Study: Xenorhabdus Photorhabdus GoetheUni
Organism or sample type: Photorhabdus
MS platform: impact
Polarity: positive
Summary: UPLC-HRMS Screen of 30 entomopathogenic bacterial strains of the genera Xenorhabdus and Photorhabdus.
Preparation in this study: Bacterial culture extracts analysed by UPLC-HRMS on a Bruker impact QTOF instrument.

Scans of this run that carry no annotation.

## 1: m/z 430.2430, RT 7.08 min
(104.0508 73) | (110.0577 8) | (116.0688 8) | (120.0797 22) | (128.0692 29) | (170.0813 35) | (188.0917 28) | (217.1329 34) | (229.0995 8) | (245.1279 11) | (316.1949 11) | (341.2582 8) | (364.7236 75) | (365.2233 34) | (365.7271 9) | (376.1685 9) | (387.2654 20) | (388.2660 13) | (406.2393 11) | (427.2945 12) | (427.7944 10) | (430.2434 100)

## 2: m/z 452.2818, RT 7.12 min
(107.0468 1) | (119.0837 2) | (124.1102 1) | (147.0796 11) | (148.0824 1) | (157.0642 1) | (188.0699 2) | (213.1589 1) | (229.1532 1) | (253.1639 1) | (263.1402 1) | (293.6937 2) | (302.6994 4) | (303.2014 1) | (317.1972 1) | (318.1831 1) | (359.2418 11) | (359.7434 4) | (360.1930 3) | (398.2863 1) | (423.2838 1) | (452.2815 100)

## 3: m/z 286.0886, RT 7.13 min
(104.0480 33) | (115.0527 11) | (117.0680 10) | (140.0480 16) | (141.0682 10) | (153.0690 8) | (155.0847 43) | (165.0701 34) | (166.0753 9) | (167.0609 100) | (168.0630 11) | (180.0805 11) | (181.0886 9) | (182.0262 13) | (182.0963 52) | (185.0715 31) | (195.0563 8) | (197.0421 15) | (238.0966 17) | (240.0851 17) | (258.0579 22) | (286.0894 21)

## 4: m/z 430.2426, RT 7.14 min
(104.0508 63) | (105.0555 6) | (110.0667 6) | (116.0698 8) | (120.0792 25) | (128.0693 6) | (157.0645 9) | (201.1035 8) | (217.1324 26) | (218.1351 8) | (229.0981 10) | (245.1297 18) | (260.2018 13) | (316.1964 10) | (316.6973 8) | (364.7242 74) | (365.2244 29) | (376.1677 6) | (387.2637 22) | (406.2376 6) | (427.2932 11) | (430.2437 100)

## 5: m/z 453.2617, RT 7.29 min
(126.1016 2) | (147.0804 6) | (148.1108 5) | (151.0378 5) | (159.0905 4) | (183.0800 2) | (188.0699 5) | (239.1498 2) | (244.1296 2) | (293.6933 2) | (308.1598 3) | (333.1731 3) | (341.7059 18) | (342.2071 6) | (343.2307 8) | (343.7316 5) | (360.2229 7) | (397.2565 2) | (436.2685 36) | (436.7708 21) | (437.2697 3) | (453.2627 100)

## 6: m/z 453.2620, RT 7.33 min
(126.1006 2) | (147.0798 5) | (148.1110 2) | (151.0370 2) | (159.0913 3) | (181.1333 2) | (188.0707 4) | (205.0970 3) | (322.1760 3) | (333.1749 3) | (341.7054 15) | (342.2050 5) | (343.2287 7) | (343.7302 3) | (360.2219 6) | (360.7240 2) | (363.7252 2) | (427.7566 2) | (436.2685 35) | (436.7703 16) | (437.2710 4) | (453.2625 100)

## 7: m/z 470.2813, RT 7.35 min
(110.0684 11) | (116.0674 18) | (133.0847 9) | (137.0229 10) | (155.0845 61) | (157.0648 18) | (159.0928 11) | (160.0892 9) | (183.0801 64) | (184.0850 10) | (188.0702 12) | (205.0957 12) | (227.1087 11) | (239.1871 9) | (308.1642 9) | (311.6931 12) | (320.6976 13) | (321.2021 16) | (377.2390 18) | (378.2450 12) | (443.7782 13) | (470.2816 100)

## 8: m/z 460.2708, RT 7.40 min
(119.0837 3) | (126.1020 3) | (147.0788 7) | (151.0364 4) | (185.0783 15) | (186.0800 3) | (188.0702 4) | (193.1334 11) | (195.1485 4) | (293.6940 5) | (322.1748 7) | (333.1747 4) | (348.7137 13) | (349.2145 9) | (350.2346 5) | (367.2314 9) | (367.7314 3) | (400.2206 4) | (443.2758 27) | (443.7776 18) | (458.1909 22) | (460.2707 100)

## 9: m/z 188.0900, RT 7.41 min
(97.9679 28) | (98.9524 26) | (100.0734 23) | (100.9324 21) | (111.0440 16) | (115.0531 67) | (116.9707 36) | (117.0672 24) | (117.9327 16) | (117.9438 15) | (126.9662 33) | (128.0603 79) | (128.9383 21) | (129.0677 50) | (141.0680 100) | (142.0747 17) | (143.0852 15) | (145.0988 14) | (152.0600 22) | (157.1023 14) | (165.0678 34) | (166.0737 25)

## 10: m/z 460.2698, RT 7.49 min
(119.0835 2) | (126.1011 2) | (147.0786 2) | (148.1111 2) | (159.0916 2) | (188.0706 3) | (195.1490 2) | (205.0975 2) | (293.6947 2) | (333.1729 3) | (348.7131 12) | (349.2146 6) | (350.2368 6) | (350.7382 2) | (367.2302 4) | (367.7318 2) | (370.7316 2) | (400.2241 1) | (443.2762 30) | (443.7782 15) | (444.2792 4) | (460.2700 100)

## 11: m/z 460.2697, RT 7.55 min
(147.0803 3) | (148.1115 3) | (188.0706 3) | (195.1490 2) | (205.0966 2) | (253.1637 2) | (277.6902 2) | (293.6950 2) | (333.1741 4) | (348.7143 10) | (349.2137 5) | (349.7177 2) | (350.2356 7) | (360.1912 3) | (367.2306 3) | (367.7307 2) | (434.7644 2) | (443.2758 29) | (443.7771 14) | (444.2810 4) | (458.1928 2) | (460.2704 100)

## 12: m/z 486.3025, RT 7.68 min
(116.0694 31) | (124.1097 28) | (125.1163 12) | (133.0852 21) | (147.0797 19) | (157.0636 21) | (183.0770 12) | (185.1652 12) | (211.1434 29) | (213.0739 31) | (213.1599 21) | (229.1531 14) | (233.0911 100) | (233.1314 12) | (235.1548 12) | (257.1522 12) | (278.7205 17) | (297.1461 15) | (376.1853 22) | (427.2329 12) | (473.2425 34) | (484.2607 13)

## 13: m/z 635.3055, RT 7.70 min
(116.0693 28) | (119.0842 3) | (133.0843 9) | (146.0929 4) | (147.0770 3) | (157.0632 5) | (177.1107 5) | (183.1501 4) | (190.1204 3) | (211.1439 3) | (229.1533 8) | (230.1112 6) | (230.1572 4) | (232.1330 8) | (233.1280 12) | (261.1245 12) | (279.1322 4) | (357.1808 100) | (358.1845 21) | (376.1888 4) | (492.2549 4) | (520.2430 8)

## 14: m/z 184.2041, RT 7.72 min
(97.0991 49) | (97.9677 81) | (99.9402 22) | (99.9678 42) | (100.9307 68) | (101.9475 54) | (105.0431 55) | (112.9922 22) | (113.9620 63) | (116.9708 37) | (118.9414 45) | (125.0682 20) | (125.0929 22) | (126.9664 100) | (127.9743 44) | (128.9350 34) | (140.1070 31) | (142.0656 25) | (143.0866 21) | (148.0894 22) | (182.0370 22) | (184.2048 26)

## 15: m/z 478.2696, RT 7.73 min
(124.1104 2) | (133.0844 7) | (183.0779 2) | (188.0713 4) | (191.1270 3) | (195.1483 4) | (229.1529 2) | (244.1298 3) | (253.1660 3) | (266.1292 4) | (294.1758 2) | (348.7124 10) | (349.2108 5) | (368.2398 4) | (368.7403 3) | (369.1749 3) | (385.2326 4) | (386.2349 2) | (461.2748 32) | (461.7790 12) | (462.2777 2) | (478.2721 100)

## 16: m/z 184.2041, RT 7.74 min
(96.9825 19) | (97.0996 33) | (97.9678 83) | (98.9820 20) | (100.9301 100) | (101.9489 20) | (102.9336 15) | (115.0564 16) | (116.9719 50) | (118.9399 34) | (120.9411 17) | (125.8920 15) | (126.9651 13) | (127.9736 18) | (128.9365 50) | (128.9637 36) | (135.9419 28) | (142.0670 14) | (143.9373 14) | (181.9550 15) | (182.0314 21) | (184.2073 46)

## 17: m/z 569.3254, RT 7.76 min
(101.0575 14) | (116.0683 16) | (124.1111 13) | (133.0842 54) | (144.0434 11) | (146.0933 15) | (155.0985 12) | (177.1108 20) | (185.1634 24) | (188.0902 12) | (199.1798 15) | (213.1605 29) | (214.1620 12) | (227.1770 16) | (245.1117 14) | (297.1468 21) | (326.2455 21) | (424.2487 23) | (442.2613 26) | (442.7589 15) | (476.2855 18) | (569.3258 100)

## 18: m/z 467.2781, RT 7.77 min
(126.1007 2) | (133.0847 3) | (147.0791 4) | (159.0900 2) | (195.1491 1) | (196.1519 2) | (202.0866 4) | (219.1129 3) | (245.0781 3) | (253.1642 1) | (316.1473 2) | (333.1734 3) | (355.7212 17) | (356.2246 5) | (356.7273 2) | (360.1950 2) | (377.7418 2) | (441.7687 3) | (450.2844 29) | (450.7864 16) | (451.2863 6) | (467.2784 100)

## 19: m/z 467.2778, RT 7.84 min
(116.0695 3) | (124.0780 4) | (131.0888 4) | (147.0781 3) | (157.0636 3) | (159.0930 5) | (202.0871 5) | (213.1624 3) | (219.1126 5) | (223.1444 3) | (244.1299 7) | (245.0766 4) | (308.1624 6) | (333.1764 3) | (346.2376 9) | (355.7220 19) | (356.2209 4) | (378.2434 3) | (450.2842 39) | (450.7882 20) | (451.2891 5) | (467.2790 100)

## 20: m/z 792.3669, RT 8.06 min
(133.0831 12) | (136.0752 30) | (159.0915 100) | (191.0818 20) | (229.1545 21) | (244.1658 15) | (261.1249 27) | (289.1180 68) | (301.1532 22) | (318.1825 36) | (322.1543 22) | (326.2082 33) | (350.1518 19) | (351.1521 14) | (440.2905 20) | (475.1971 22) | (493.2105 23) | (504.2604 19) | (536.2276 18) | (679.2892 13) | (764.3836 13) | (792.3727 28)

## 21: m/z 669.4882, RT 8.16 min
(124.0795 20) | (133.0843 24) | (177.1116 22) | (185.1648 45) | (199.1437 11) | (199.1791 27) | (213.1594 100) | (214.1615 11) | (227.1755 65) | (228.1791 14) | (230.1131 76) | (231.1170 13) | (231.1683 16) | (245.1858 15) | (312.2270 27) | (313.2362 15) | (326.2433 42) | (340.2597 12) | (411.3334 15) | (425.3166 18) | (439.3268 18) | (669.4909 91)

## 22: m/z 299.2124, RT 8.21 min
(112.0851 16) | (126.1014 34) | (130.0640 36) | (132.0794 9) | (141.1372 29) | (146.0607 10) | (159.0920 42) | (170.0601 12) | (188.0706 74) | (189.0737 14) | (198.1812 18) | (205.0972 19) | (225.1698 12) | (253.1662 11) | (283.8776 40) | (284.2115 19) | (289.7280 100) | (290.2299 33) | (290.7312 13) | (293.2097 9) | (297.1459 22) | (299.2122 26)

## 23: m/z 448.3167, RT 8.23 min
(102.0664 9) | (130.0480 20) | (130.0634 11) | (137.0242 7) | (147.0759 44) | (159.0906 9) | (222.2223 12) | (227.1018 15) | (244.1294 73) | (245.1322 7) | (281.2140 7) | (298.7349 9) | (310.2156 7) | (312.2322 95) | (313.2361 12) | (325.7516 7) | (355.2760 23) | (355.7763 15) | (423.2981 7) | (425.3165 100) | (426.3180 29) | (448.3152 80)

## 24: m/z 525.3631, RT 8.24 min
(102.0655 50) | (109.0738 40) | (124.0795 35) | (131.0879 33) | (133.0848 100) | (145.0962 24) | (146.0937 23) | (147.1004 26) | (153.1003 18) | (175.1129 20) | (177.1131 44) | (185.1290 16) | (191.1266 13) | (193.1606 18) | (214.1556 35) | (232.1629 25) | (259.1697 23) | (267.1951 34) | (268.2001 15) | (294.2059 24) | (522.3242 22) | (525.3657 16)

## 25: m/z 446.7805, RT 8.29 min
(129.0996 17) | (137.0231 51) | (147.0750 42) | (158.0713 26) | (163.0554 17) | (185.0782 73) | (186.0817 17) | (186.2186 27) | (227.1018 27) | (229.1511 18) | (244.1294 100) | (250.1816 17) | (308.1635 33) | (309.1669 24) | (312.2325 89) | (313.2374 17) | (316.1898 22) | (355.2736 34) | (425.3186 96) | (426.3174 27) | (444.1745 30) | (445.2480 22)

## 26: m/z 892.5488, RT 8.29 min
(107.9649 29) | (124.0786 25) | (133.0853 67) | (147.0786 19) | (177.1120 54) | (202.1141 21) | (219.1413 21) | (229.1511 28) | (244.1270 62) | (245.1321 27) | (281.1529 27) | (304.1852 20) | (331.8730 18) | (337.2209 24) | (376.0874 29) | (376.2245 19) | (425.3180 60) | (426.3210 28) | (649.4340 100) | (650.4491 26) | (651.4371 23) | (892.5552 77)

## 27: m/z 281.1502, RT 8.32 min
(95.0852 8) | (100.0185 8) | (111.9977 9) | (112.0740 8) | (130.0773 8) | (131.0864 8) | (137.0253 8) | (137.0434 11) | (158.0950 8) | (167.0728 9) | (181.0850 8) | (183.0579 9) | (183.1734 9) | (185.8741 8) | (201.0461 40) | (206.1013 8) | (240.2313 100) | (241.1542 9) | (245.0379 8) | (254.0570 8) | (279.0914 10) | (281.1500 30)

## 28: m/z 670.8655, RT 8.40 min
(102.0658 16) | (109.0729 14) | (119.0846 100) | (120.0877 11) | (124.0788 29) | (129.0539 13) | (129.0891 18) | (131.0692 7) | (131.0869 13) | (133.0845 70) | (135.0790 33) | (146.0928 16) | (147.1000 7) | (153.1000 12) | (175.0953 7) | (177.1111 37) | (191.1284 14) | (197.1268 7) | (229.1538 8) | (230.1138 33) | (259.1687 37) | (415.2108 16)

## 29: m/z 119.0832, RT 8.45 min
(99.9440 9) | (104.0619 13) | (106.0624 15) | (110.9397 16) | (115.0522 100) | (117.0646 12)

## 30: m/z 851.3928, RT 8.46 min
(102.0665 4) | (109.0717 3) | (124.0780 4) | (133.0848 17) | (146.0914 3) | (147.0995 4) | (153.1000 6) | (177.1110 5) | (235.1236 4) | (235.1529 5) | (360.1957 4) | (437.1927 100) | (438.1962 23)

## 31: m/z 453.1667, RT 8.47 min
(102.0526 24) | (107.9654 23) | (116.0799 25) | (129.0678 37) | (130.0634 33) | (133.0842 62) | (135.0243 25) | (185.1638 27) | (188.1097 25) | (193.0246 22) | (194.1140 25) | (198.2222 26) | (210.1827 30) | (224.0964 22) | (226.0744 30) | (227.2107 24) | (229.1554 33) | (232.0829 25) | (259.1683 34) | (356.7174 23) | (407.2229 23) | (453.1700 100)

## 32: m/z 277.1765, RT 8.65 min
(95.0854 19) | (99.0425 20) | (105.0687 78) | (106.0633 44) | (107.0485 25) | (107.0846 55) | (115.0534 29) | (117.0690 37) | (125.0558 27) | (129.0671 51) | (135.0799 71) | (135.9698 22) | (136.1209 20) | (144.0832 35) | (149.0194 31) | (155.0810 24) | (159.0777 23) | (201.0439 27) | (217.1203 37) | (244.2119 23) | (273.1869 81) | (277.1768 100)

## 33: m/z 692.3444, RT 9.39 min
(133.0848 4) | (217.1329 12) | (220.0793 3) | (229.1543 100) | (230.1578 11) | (245.1276 12) | (376.2219 5) | (473.2757 23) | (474.2790 7)

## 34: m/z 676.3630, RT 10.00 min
(133.0854 5) | (535.4677 4) | (608.3767 26) | (609.3826 15) | (610.3832 6) | (630.3589 100) | (631.3625 30) | (632.3639 5)

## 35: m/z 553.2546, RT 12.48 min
(111.0428 1) | (119.0841 39) | (120.0873 17) | (133.0636 5) | (134.0670 2) | (135.0796 2) | (263.1273 4) | (264.1309 5) | (419.1829 4) | (532.2781 3) | (533.2805 1) | (553.2557 100)

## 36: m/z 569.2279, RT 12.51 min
(107.9659 2) | (133.0843 4) | (155.1029 1) | (158.9643 4) | (177.1108 4) | (185.0769 5) | (220.1103 1) | (220.9357 1) | (221.0078 1) | (226.9500 7) | (243.0500 1) | (284.1755 1) | (287.1913 1) | (327.2016 1) | (369.3004 1) | (371.2276 4) | (372.2244 1) | (377.3128 1) | (409.2200 2) | (430.9103 1) | (546.9193 1) | (569.2300 100)

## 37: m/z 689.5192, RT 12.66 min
(226.9511 27) | (239.2360 9) | (240.1305 4) | (295.1181 19) | (313.2741 9) | (353.2657 76) | (354.2693 100) | (355.2731 59) | (356.2742 8) | (358.2451 4) | (359.2437 30) | (359.7450 14) | (360.2439 16) | (360.7459 9) | (361.2422 4) | (407.2408 5) | (524.3834 14) | (524.8840 9) | (525.3796 9) | (541.3171 6) | (542.3170 6) | (551.5023 9)

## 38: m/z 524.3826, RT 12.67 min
(107.9653 31) | (129.9860 46) | (133.0853 25) | (141.1114 26) | (177.1129 27) | (239.2362 70) | (240.2385 28) | (313.2741 85) | (327.2029 78) | (349.2127 21) | (351.2036 26) | (353.2668 36) | (358.7431 23) | (359.2439 100) | (359.7453 80) | (360.2420 100) | (360.7465 22) | (362.2409 27) | (477.1748 38) | (477.2557 26) | (481.2495 24) | (509.4030 33)

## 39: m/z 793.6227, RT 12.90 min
(136.0722 3) | (150.0881 4) | (164.1045 5) | (178.1198 8) | (192.1354 4) | (206.1512 10) | (220.1665 8) | (221.1746 100) | (222.1793 17) | (248.1620 4) | (249.1689 4) | (250.1774 96) | (251.1802 13) | (266.1722 33) | (267.1759 5) | (362.3025 15) | (406.2925 11) | (408.3078 26) | (409.3112 6)

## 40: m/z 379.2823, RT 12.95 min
(98.1027 13) | (107.9674 23) | (134.9991 10) | (145.0139 15) | (157.0825 11) | (158.9649 40) | (159.0121 12) | (160.1211 15) | (164.1105 12) | (167.0382 12) | (169.9458 11) | (175.9533 12) | (190.0346 19) | (214.0353 11) | (224.0040 12) | (240.9050 12) | (248.2428 11) | (251.9958 11) | (279.0950 11) | (325.1017 12) | (376.3187 15) | (379.2840 100)

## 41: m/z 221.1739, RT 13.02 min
(95.0841 100) | (96.9352 86) | (97.9359 65) | (105.0720 18) | (106.0678 19) | (109.0994 22) | (114.9457 36) | (118.9623 16) | (119.0564 16) | (121.0993 33) | (122.0637 18) | (122.1104 25) | (126.9698 18) | (134.0544 16) | (135.0409 25) | (137.9634 68) | (141.9340 44) | (142.9516 28) | (143.0894 20) | (145.1013 18) | (153.9559 20) | (156.9724 21)

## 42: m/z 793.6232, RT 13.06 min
(136.0720 3) | (150.0875 5) | (164.1045 5) | (178.1200 8) | (192.1359 4) | (206.1513 9) | (220.1666 10) | (221.1746 100) | (222.1793 16) | (248.1621 4) | (249.1695 4) | (250.1774 84) | (251.1808 11) | (266.1725 27) | (267.1753 4) | (294.1667 4) | (362.3023 12) | (408.3076 10)

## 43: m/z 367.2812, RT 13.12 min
(95.0821 29) | (97.0621 18) | (111.1142 18) | (113.0934 21) | (123.0775 16) | (123.1141 16) | (132.1022 37) | (145.0711 19) | (149.1295 27) | (158.9611 18) | (178.9964 18) | (184.8887 20) | (221.1152 16) | (243.0805 16) | (252.8735 24) | (254.2576 19) | (255.2609 18) | (263.2330 17) | (268.9753 17) | (351.1900 20) | (365.1369 20) | (367.2811 100)

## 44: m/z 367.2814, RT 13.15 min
(119.9654 7) | (133.1023 7) | (142.9992 7) | (149.9799 6) | (151.0971 21) | (157.1021 11) | (165.0656 6) | (180.1782 6) | (184.1304 7) | (184.8909 10) | (190.9841 7) | (191.0275 6) | (228.1960 7) | (230.2062 8) | (253.1930 7) | (266.9982 8) | (326.8145 6) | (354.1228 8) | (359.7994 7) | (364.2431 7) | (365.1325 10) | (367.2817 100)

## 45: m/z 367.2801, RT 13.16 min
(96.0853 17) | (105.0789 15) | (119.0841 16) | (130.0563 13) | (133.0840 15) | (141.1130 16) | (149.0429 19) | (151.0927 18) | (160.0351 15) | (184.8887 26) | (213.9274 13) | (229.1534 16) | (247.1161 17) | (255.0842 33) | (256.0898 17) | (259.9113 13) | (276.0624 14) | (286.0118 15) | (301.2115 37) | (319.2234 13) | (365.1615 14) | (367.2823 100)

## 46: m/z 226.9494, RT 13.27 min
(95.0842 35) | (96.9345 100) | (97.9337 25) | (99.9665 53) | (103.9471 26) | (108.9602 37) | (113.9391 27) | (114.9476 39) | (120.0787 28) | (121.0629 42) | (122.0672 24) | (125.9490 26) | (127.9753 31) | (129.9661 24) | (130.0692 27) | (132.0811 24) | (132.9585 74) | (137.9617 75) | (141.9331 58) | (155.9709 46) | (158.9815 35) | (159.9456 59)

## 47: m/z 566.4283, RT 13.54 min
(97.0979 3) | (129.9860 6) | (133.0840 7) | (157.1222 4) | (158.9630 18) | (177.1122 5) | (226.9519 100) | (265.9618 7) | (282.2778 4) | (294.9368 9) | (362.9258 38) | (371.2278 5) | (387.2752 6) | (387.7774 5) | (430.9146 15) | (461.2006 3) | (483.2218 4) | (498.9079 3) | (562.4131 4) | (563.3846 5)

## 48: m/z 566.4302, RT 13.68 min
(95.0829 9) | (97.0997 15) | (109.0992 11) | (123.1146 11) | (254.1443 19) | (255.1443 10) | (267.2702 25) | (268.2723 8) | (341.3035 39) | (342.3087 12) | (371.2299 8) | (386.7735 8) | (387.2763 100) | (387.7771 65) | (388.2753 56) | (388.7756 31) | (415.2343 8) | (433.2442 17) | (434.2468 8) | (489.2735 18) | (507.2837 23) | (509.2846 10)

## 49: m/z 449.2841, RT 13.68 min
(99.1159 4) | (123.1162 4) | (133.0833 12) | (134.0878 5) | (152.1004 5) | (166.0045 5) | (177.1604 5) | (220.1681 5) | (227.1113 4) | (239.1549 4) | (259.1884 4) | (270.3142 3) | (281.2564 4) | (329.2423 5) | (339.1908 3) | (350.1924 4) | (381.2960 100) | (382.3004 25) | (383.3026 4) | (413.3272 6) | (435.3629 4) | (447.1394 5)

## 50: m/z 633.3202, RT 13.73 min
(119.0841 32) | (129.9857 13) | (135.0814 8) | (140.0679 12) | (157.0691 6) | (158.9646 38) | (177.1082 7) | (226.9509 100) | (227.0953 7) | (250.1761 17) | (283.2622 11) | (309.3209 8) | (311.2932 7) | (319.3041 6) | (362.9198 7) | (381.2920 9) | (458.3802 6) | (604.1991 7) | (629.4902 7) | (629.8858 6) | (631.4763 8) | (633.3182 45)

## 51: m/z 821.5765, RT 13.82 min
(98.0688 6) | (111.0433 4) | (112.0855 33) | (119.0839 58) | (120.0872 7) | (133.0628 4) | (141.1124 100) | (142.1160 7) | (146.0947 5) | (226.9515 8) | (679.4573 3) | (680.4599 3) | (681.4713 12) | (682.4764 7) | (683.4849 4) | (722.4977 15) | (723.5031 7)

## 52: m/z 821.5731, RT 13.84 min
(98.0694 6) | (112.0854 30) | (119.0842 61) | (120.0872 8) | (133.0634 4) | (141.1124 100) | (142.1153 7) | (226.9516 4) | (679.4561 3) | (681.4698 15) | (682.4763 5) | (722.4988 14) | (723.5020 7)

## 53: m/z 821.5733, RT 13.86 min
(98.0698 6) | (111.0427 3) | (112.0852 33) | (119.0840 53) | (120.0880 5) | (133.0636 3) | (141.1123 100) | (142.1143 7) | (146.0949 5) | (679.4561 4) | (681.4715 16) | (682.4755 7) | (722.4974 13) | (723.5027 8)

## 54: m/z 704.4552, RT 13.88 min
(119.0840 40) | (120.0880 16) | (121.0915 2) | (129.0533 3) | (135.0797 2) | (158.9648 4) | (226.9512 17) | (362.9251 4) | (430.9145 2) | (683.4799 4) | (704.4565 100)

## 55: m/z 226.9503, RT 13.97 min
(97.9379 47) | (103.9609 24) | (109.9671 57) | (114.0340 24) | (114.9448 100) | (116.9693 36) | (118.0629 65) | (118.9675 34) | (124.9452 24) | (126.9723 26) | (127.9736 59) | (130.0658 26) | (131.0714 55) | (132.0441 28) | (132.9571 25) | (137.9638 82) | (138.9643 30) | (155.9715 33) | (156.9772 26) | (158.9596 30) | (165.9724 28) | (210.1247 24)

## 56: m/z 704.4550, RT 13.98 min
(111.0431 1) | (119.0839 38) | (120.0874 17) | (121.0908 1) | (129.0529 1) | (135.0799 2) | (158.9648 1) | (226.9516 6) | (419.1826 1) | (682.4772 1) | (683.4766 4) | (684.4827 1) | (704.4571 100)

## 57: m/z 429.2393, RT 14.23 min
(95.0835 5) | (119.0844 4) | (121.1021 3) | (123.1171 3) | (158.9641 100) | (184.8868 4) | (226.9517 64) | (311.2951 5) | (409.3856 4)

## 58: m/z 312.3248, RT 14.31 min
(100.0749 5) | (102.0862 9) | (103.0770 4) | (106.9494 3) | (107.9643 8) | (109.0996 5) | (114.0904 6) | (116.1050 4) | (130.1228 6) | (136.0467 3) | (142.0074 5) | (164.8686 4) | (167.1446 3) | (175.0368 5) | (177.0518 3) | (187.1918 4) | (193.0388 4) | (221.1783 4) | (245.1477 2) | (271.1441 3) | (310.3117 3) | (312.3257 100)

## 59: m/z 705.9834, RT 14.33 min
(129.9845 6) | (133.0845 14) | (144.0750 4) | (158.9633 19) | (177.1106 5) | (184.8879 5) | (199.1657 3) | (205.1062 7) | (226.9512 100) | (227.2041 4) | (227.9541 9) | (252.8757 4) | (294.9395 6) | (311.9223 3) | (320.8620 6) | (362.9274 24) | (363.2470 5) | (369.2115 8) | (430.9121 22) | (703.4557 24) | (703.5396 8) | (704.4566 11)

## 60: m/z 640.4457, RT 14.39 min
(111.0438 4) | (119.0836 32) | (120.0873 5) | (133.0847 23) | (135.0775 4) | (137.1310 5) | (144.0744 7) | (177.1110 5) | (188.1009 4) | (211.2066 11) | (283.2623 100) | (284.2667 27) | (285.2712 5) | (301.0736 4) | (301.1409 4) | (311.2939 68) | (312.2982 19) | (339.2549 4) | (357.2633 16) | (637.4412 4) | (637.5295 5) | (638.6085 49)

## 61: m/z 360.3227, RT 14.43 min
(98.0667 4) | (100.1079 4) | (107.0835 4) | (108.0883 4) | (108.9862 5) | (110.1028 7) | (121.0952 4) | (133.0840 5) | (140.1526 4) | (142.1227 4) | (151.0960 8) | (158.9640 100) | (162.9086 4) | (163.0765 5) | (176.9804 4) | (225.8918 5) | (226.9510 27) | (254.8850 5) | (339.3438 6) | (341.3075 5) | (356.2803 5) | (360.3229 91)

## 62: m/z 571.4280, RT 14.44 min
(133.0845 100) | (144.0767 10) | (158.9638 18) | (166.0900 26) | (177.1121 37) | (178.1152 9) | (188.1024 25) | (210.1158 18) | (221.1405 35) | (226.9506 61) | (232.1301 12) | (236.1631 12) | (254.1396 12) | (265.9618 9) | (341.3393 11) | (360.3213 9) | (371.2286 19) | (562.9198 36) | (563.4222 19) | (565.3940 11) | (565.8984 16) | (571.4257 22)

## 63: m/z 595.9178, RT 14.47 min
(129.9859 19) | (142.9389 34) | (158.9644 19) | (177.1116 24) | (216.9251 17) | (226.9492 100) | (242.9264 16) | (243.9453 16) | (252.8768 17) | (257.1551 18) | (259.1691 16) | (259.9164 20) | (265.9609 41) | (320.8645 30) | (327.1825 17) | (327.3365 20) | (362.9267 39) | (388.8473 37) | (415.2540 30) | (430.9114 25) | (593.5986 22) | (595.9201 20)
